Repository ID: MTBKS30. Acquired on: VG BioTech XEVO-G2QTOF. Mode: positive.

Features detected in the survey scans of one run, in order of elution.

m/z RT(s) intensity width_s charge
205.122 222 2.5e2 10 -
626.165 222 2.5e2 3 -
357.141 222 2.4e2 4 -
466.103 222 2.3e2 6 -
161.132 222 2.0e2 10 -
111.022 222 1.9e2 4 -
207.101 222 1.9e2 7 -
171.139 222 1.6e2 9 -
935.241 222 1.5e2 12 -
549.165 223 1.8e2 3 -
426.153 223 1.4e2 4 -
519.211 224 4.7e2 3 -
636.232 224 3.4e2 6 -
549.247 224 2.9e2 8 -
588.273 224 2.9e2 3 -
208.137 224 2.8e2 10 -
129.055 224 1.4e2 7 -
233.117 225 3.2e2 6 -
191.140 225 3.1e2 6 -
466.115 225 2.5e2 8 -
195.137 225 2.1e2 6 -
149.095 225 2.0e2 10 -
153.126 225 1.6e2 15 -
177.128 225 1.5e2 9 -
127.039 226 3.3e2 6 -
263.147 226 2.0e2 7 -
365.137 226 1.8e2 11 -
499.146 226 1.8e2 18 -
355.095 228 2.4e2 13 -
145.051 228 2.3e2 4 -
517.137 228 3.5e2 12 -
523.190 228 2.6e2 8 -
583.327 228 2.5e2 4 -
393.136 229 2.4e2 6 -
249.150 229 1.3e2 13 -
654.255 231 3.9e2 5 -
369.194 231 3.8e2 14 -
1042.409 231 3.8e2 10 -
193.162 231 1.8e2 11 -
533.210 232 4.3e2 8 -
